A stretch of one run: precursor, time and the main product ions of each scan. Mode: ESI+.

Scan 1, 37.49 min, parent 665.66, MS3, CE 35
656.539 100
581.509 50
508.075 16
542.555 13
616.610 13
647.856 12
572.945 9
657.491 8
652.165 7
498.950 6
629.985 4
642.641 3
326.130 3
582.742 3

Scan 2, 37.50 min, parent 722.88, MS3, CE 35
565.628 100
714.035 68
656.934 44
574.223 30
638.872 28
665.757 24
630.013 24
641.620 21
298.246 17
673.650 15
581.952 15
413.073 14
564.531 11
270.367 10

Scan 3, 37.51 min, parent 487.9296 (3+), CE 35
647.648 100
464.565 80
574.115 72
432.115 36
696.166 13
639.086 6
461.104 5
458.793 3
426.439 3
316.245 3
168.992 3
565.617 3

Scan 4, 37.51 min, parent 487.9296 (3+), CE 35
647.771 100
464.578 89
574.129 72
432.187 37
696.141 10
574.996 7
639.150 7
316.162 5
461.044 5
696.936 5
458.925 3
566.046 3
168.949 3
581.691 3

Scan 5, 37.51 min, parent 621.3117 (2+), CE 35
979.533 100
980.591 36
564.016 34
612.789 29
263.189 27
499.571 27
641.469 15
842.508 13
555.115 13
756.575 11
490.482 9
601.304 9
547.833 7
735.471 7

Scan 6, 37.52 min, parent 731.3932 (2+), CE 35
665.642 100
647.437 32
573.914 31
722.875 30
656.688 28
1146.662 26
639.139 19
648.107 17
979.804 13
713.907 13
821.453 13
581.454 11
616.561 10
1147.750 10

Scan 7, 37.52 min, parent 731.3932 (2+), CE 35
665.495 100
722.950 86
574.096 69
666.199 51
647.438 42
656.748 35
1146.677 33
648.137 30
615.955 24
714.114 22
1147.673 22
723.758 19
638.864 18
821.631 16

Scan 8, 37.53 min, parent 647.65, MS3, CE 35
581.419 100
638.881 91
582.083 43
639.506 39
572.997 17
525.518 13
531.781 12
507.906 10
473.230 10
629.853 10
572.314 9
374.201 7
574.150 7
458.583 6

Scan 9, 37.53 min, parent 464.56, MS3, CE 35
245.138 100
217.047 38
337.957 22
452.634 17
383.236 11
432.448 9
356.213 8
326.272 7
438.648 6
360.232 5
226.790 5
228.270 5
233.174 4
218.207 3

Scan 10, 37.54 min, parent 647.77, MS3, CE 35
581.582 100
638.835 68
639.522 62
572.624 26
573.847 22
574.505 11
567.637 10
516.370 9
508.017 8
604.117 8
620.505 8
565.862 7
532.440 7
582.733 6

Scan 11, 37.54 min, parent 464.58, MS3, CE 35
245.153 100
217.120 93
421.049 14
227.033 12
326.218 12
443.371 11
383.533 11
414.786 10
402.789 7
132.791 5
435.487 5
246.260 5
426.378 5
218.269 4

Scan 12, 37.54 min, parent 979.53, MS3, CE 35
961.527 100
951.642 83
735.439 65
864.595 54
824.557 45
962.611 45
866.412 30
846.479 19
848.530 17
729.398 15
605.511 14
736.450 13
851.510 12
622.323 12

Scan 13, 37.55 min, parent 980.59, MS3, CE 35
962.575 100
825.552 71
952.659 58
736.431 27
843.431 24
735.475 24
963.577 19
865.684 18
852.834 12
847.525 12
806.736 11
738.453 10
824.495 10
747.448 9

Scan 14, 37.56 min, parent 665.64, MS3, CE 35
656.546 100
581.425 18
629.981 9
572.857 9
542.391 6
580.578 6
508.151 5
543.343 4
498.971 3
616.854 3
582.027 2
647.566 2
326.162 2

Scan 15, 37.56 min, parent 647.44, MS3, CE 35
638.902 100
581.632 63
574.136 28
572.716 22
565.661 20
532.538 20
498.903 19
630.444 15
582.504 14
525.547 13
404.904 13
604.931 12
639.515 11
527.434 11

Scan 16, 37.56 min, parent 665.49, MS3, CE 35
656.634 100
581.343 43
572.467 26
543.997 11
630.379 11
582.134 11
507.836 10
647.575 9
508.698 9
499.218 7
316.112 6
641.574 6
616.059 5
298.980 4

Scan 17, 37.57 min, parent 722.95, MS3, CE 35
714.011 100
639.027 70
573.905 50
565.335 34
656.539 31
705.738 29
665.634 23
574.509 21
507.648 20
607.192 18
673.426 18
658.732 18
600.547 16
508.400 14

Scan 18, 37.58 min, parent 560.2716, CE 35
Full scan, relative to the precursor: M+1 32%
392.234 100
245.103 79
316.212 29
542.339 11
489.312 3
374.309 3
413.254 3
385.312 2

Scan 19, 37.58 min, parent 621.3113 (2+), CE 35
979.508 100
980.478 37
499.517 29
564.048 29
612.686 28
263.196 26
490.383 13
641.387 12
547.992 9
842.598 9
601.295 9
756.408 8
962.675 8
884.593 7

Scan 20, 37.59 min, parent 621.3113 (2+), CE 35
979.543 100
980.573 44
613.171 34
263.176 32
499.522 31
563.921 28
547.955 16
490.577 15
981.649 14
564.678 13
842.543 11
641.477 11
554.966 10
756.461 10

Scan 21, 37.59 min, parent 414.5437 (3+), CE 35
499.547 100
402.945 20
443.028 13
245.067 13
388.889 12
490.468 9
217.114 6
378.889 6
263.142 3
472.585 2
396.944 2
433.888 2
399.545 2
476.575 2

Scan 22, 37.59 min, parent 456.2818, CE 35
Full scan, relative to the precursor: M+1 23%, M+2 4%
357.218 100
242.185 66
243.195 34
260.176 32
325.272 23
438.275 16
197.127 16
410.328 6
307.317 6
226.157 5
343.221 5
169.052 3
225.055 3
339.164 2

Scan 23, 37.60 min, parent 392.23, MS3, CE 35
245.158 100
217.164 15
374.235 5
147.965 3

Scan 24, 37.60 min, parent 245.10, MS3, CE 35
227.089 100
147.959 96
217.070 87
201.561 14
126.051 13
183.202 13
130.148 12
199.078 10
158.081 5
69.670 4
83.868 4

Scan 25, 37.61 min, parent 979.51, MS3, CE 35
961.582 100
951.575 99
735.564 92
864.471 51
824.493 41
846.568 35
962.557 34
866.574 25
494.265 17
851.562 16
622.589 15
738.390 13
711.494 12
842.552 11

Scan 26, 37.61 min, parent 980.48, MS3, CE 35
735.428 100
961.669 81
952.679 59
962.521 51
963.651 50
736.435 50
951.563 47
864.595 40
865.573 39
842.692 31
848.577 27
847.523 27
606.466 22
825.593 21

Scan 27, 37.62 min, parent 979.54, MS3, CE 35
961.505 100
951.540 67
735.486 47
824.567 46
962.592 39
864.498 33
866.526 28
842.558 25
605.433 20
494.349 15
622.283 14
943.913 12
846.573 12
848.357 10

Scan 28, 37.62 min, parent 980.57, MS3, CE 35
962.608 100
952.616 66
735.833 31
825.688 28
963.602 27
865.498 20
843.371 19
824.869 18
864.491 17
736.521 16
867.331 15
730.401 14
847.687 13
361.010 12

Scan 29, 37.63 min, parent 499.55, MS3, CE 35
263.192 100
481.788 67
482.486 49
490.581 36
425.832 36
434.010 33
242.119 25
443.104 23
476.395 21
426.438 19
382.245 18
357.123 17
264.246 14
473.272 13

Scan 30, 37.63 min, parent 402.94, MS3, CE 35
387.584 100
263.168 76
378.837 65
393.720 46
322.038 30
323.266 29
382.170 28
396.617 27
338.548 21
390.878 20
394.752 10
379.472 10
339.316 9
347.968 9

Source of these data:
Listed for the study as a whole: food metagenome, blank sample
Instrument: LTQ-FT (Thermo Fisher Scientific)
Sample: food: Cheeses (processed); organism: food metagenome
Data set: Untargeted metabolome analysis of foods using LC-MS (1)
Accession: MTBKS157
